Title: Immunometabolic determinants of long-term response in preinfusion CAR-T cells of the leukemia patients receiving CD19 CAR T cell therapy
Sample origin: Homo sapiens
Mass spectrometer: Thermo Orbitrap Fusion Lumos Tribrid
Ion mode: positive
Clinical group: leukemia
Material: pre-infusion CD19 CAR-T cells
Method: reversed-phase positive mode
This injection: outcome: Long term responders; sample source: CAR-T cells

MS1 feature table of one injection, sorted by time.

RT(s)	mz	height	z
470	282.2792	7.2e5	1
470	300.2899	3.5e5	-
470	378.2122	1.7e5	-
471	421.3176	1.1e6	1
471	501.3061	5.6e5	1
471	434.3127	3.9e5	-
471	768.5393	3.9e5	-
471	415.2325	2.8e5	-
471	292.2020	2.7e5	-
471	437.1935	2.5e5	-
471	432.2382	2.2e5	-
472	124.0523	1.0e6	-
472	111.0201	6.1e5	-
472	419.3019	5.0e5	1
473	116.0525	6.9e5	-
473	304.3000	3.5e5	-
473	316.3212	3.2e5	-
473	139.9878	8.4e5	-
473	327.0083	7.3e5	1
473	333.1675	3.6e5	-
473	209.1172	2.3e5	-
473	616.4635	1.8e5	-
474	311.1855	8.9e5	1
474	237.1850	7.1e5	1
474	255.1953	5.2e5	1
474	331.0023	2.2e5	-
474	110.0712	1.7e5	-
475	111.0201	8.2e5	-
475	141.9586	5.5e5	-
475	178.2862	2.5e5	-
475	126.1025	2.2e5	-
475	111.0916	1.9e5	-
475	258.2791	1.6e5	-
475	123.0552	8.7e5	-
475	256.2999	7.1e5	1
475	362.2175	6.1e5	1
475	313.1809	2.9e5	-
476	446.2750	1.8e5	-
476	453.1887	1.7e5	-
477	439.1731	2.7e5	-
477	124.0523	1.1e6	-
478	530.2341	7.7e5	1
479	139.9878	9.0e5	-
479	111.0201	8.3e5	-
480	113.9636	1.0e6	-
480	124.0523	1.0e6	-
481	123.0552	8.4e5	-
481	116.0525	7.7e5	-
481	178.2856	4.1e5	-
481	283.1904	3.4e5	-
481	321.3154	1.6e5	-
482	361.1954	2.2e5	-
482	379.2059	1.8e5	-
482	124.0869	7.9e5	-
482	186.9564	1.9e5	-
483	385.3467	2.2e5	-
483	816.5780	2.0e5	-
483	285.0945	1.6e5	-
483	307.1886	1.6e5	-
484	378.2125	4.2e5	-
484	448.2177	2.7e5	-
484	445.2460	1.7e5	-
484	297.2426	1.2e6	1
484	458.2539	1.1e6	1
484	446.2537	1.0e6	1
484	331.1307	9.6e5	1
484	397.2011	8.4e5	1
484	295.1177	7.7e5	-
484	337.2352	7.7e5	1
484	141.9585	6.8e5	-
484	118.0651	6.0e5	-
484	846.4421	5.9e5	-
484	279.2319	4.9e5	1
484	404.2200	4.7e5	1
484	107.0854	4.2e5	-
484	483.2495	3.7e5	-
484	117.0698	2.3e5	-
484	851.3976	1.9e5	-
484	425.1496	1.9e5	-
484	823.3794	1.8e5	-
484	133.0643	1.8e5	-
485	727.3875	8.5e5	1
485	178.2846	7.4e5	-
485	330.3369	6.4e5	-
485	325.1808	3.1e5	-
486	111.0201	8.0e5	-
486	298.3469	1.7e5	-
486	269.1393	1.7e5	-
487	154.9902	5.4e5	-
487	295.1906	1.7e5	-
488	116.0525	8.0e5	-
488	131.1178	6.3e5	-
488	235.1330	3.4e5	-
488	118.0862	1.5e6	-
488	124.0523	1.0e6	-
488	250.1187	3.5e5	-
488	285.1881	2.8e5	-
489	313.2376	2.3e5	-
489	269.1649	7.2e5	1
489	555.3139	6.7e5	1
489	550.3590	6.2e5	1
489	515.3218	5.9e5	1
489	429.2484	2.8e5	-
489	489.0715	2.0e5	-
490	628.1849	3.6e5	-
490	256.2271	2.2e5	-
490	674.5054	2.1e5	-
491	113.9636	1.2e6	-
491	371.3270	8.7e5	1
491	378.2124	3.4e5	-
491	140.1069	3.1e5	-
491	393.3090	1.6e5	-
492	355.0701	8.3e5	1
492	268.2635	5.4e5	1
492	355.2665	2.1e5	-
492	383.1680	1.9e5	-
492	123.0552	8.2e5	-
492	178.2859	4.5e5	-
492	612.6283	2.5e5	-
492	259.2088	2.3e5	-
493	307.1886	1.8e5	-
494	172.1695	3.1e5	-
494	110.0199	2.8e5	-
494	908.5211	2.0e5	-
495	438.1971	1.1e6	-
495	124.0523	9.5e5	-
495	332.3313	3.7e5	-
495	402.3580	3.0e5	-
495	830.6845	2.5e5	-
495	628.1841	1.1e6	1
495	611.1572	1.0e6	1
495	227.2007	8.6e5	1
495	453.1677	5.7e5	1
495	633.1393	3.4e5	1
497	251.1279	6.6e5	-
497	802.6622	5.0e5	-
497	630.5540	2.2e5	-
497	790.5601	1.9e5	-
497	119.0855	9.0e5	1
497	281.1384	4.9e5	-
497	191.1795	4.8e5	1
497	460.2696	4.7e5	-
497	135.0803	2.8e5	-
497	627.5350	2.5e5	-
497	596.4373	2.4e5	-
497	613.6400	2.0e5	-
497	195.1016	1.9e5	-
497	488.3012	1.8e5	1
498	113.9636	1.0e6	-
498	111.0201	9.0e5	-
498	552.4111	4.5e5	1
498	332.2797	3.1e5	-
498	460.2906	2.6e5	-
498	473.2649	2.1e5	-
498	439.1995	1.9e5	-
498	473.2858	1.8e5	-
498	502.2930	1.7e5	-
498	488.3222	1.7e5	-
498	359.2195	1.7e5	-
498	139.9878	1.1e6	-
498	149.0598	2.4e5	-
498	453.1888	2.3e5	-
498	458.2750	1.9e5	-
498	284.3313	1.7e5	-
499	295.2270	1.1e6	1
499	508.3846	7.6e5	1
499	288.2534	4.6e5	-
499	135.1167	3.7e5	-
499	313.2376	2.5e5	-
499	337.1048	2.1e5	-
499	186.1853	2.0e5	-
499	629.3532	2.0e5	-
500	420.3322	1.3e6	1
500	741.4035	1.2e6	1
500	464.3584	1.2e6	1
500	378.2124	1.1e6	1
500	376.3059	9.0e5	1
500	335.2197	5.4e5	1
500	178.2827	4.3e5	-
500	642.6660	3.6e5	-
500	701.4113	2.6e5	-
500	719.4219	1.9e5	-
500	381.2613	1.7e5	-
500	141.9585	7.5e5	-
500	614.6434	7.1e5	-
500	629.5504	4.2e5	-
500	170.0963	1.6e5	-
501	426.3581	9.6e5	1
501	605.5504	2.5e5	-
501	349.1990	1.6e5	-
502	113.9635	1.0e6	-
502	165.9828	2.9e5	-
503	253.2163	1.7e5	-
503	392.2546	1.0e6	1
503	457.2124	3.2e5	-
503	342.3369	2.6e5	-
503	181.1588	2.4e5	-
503	300.2535	1.8e5	-
504	326.3783	5.0e5	-
504	494.8123	2.5e5	-
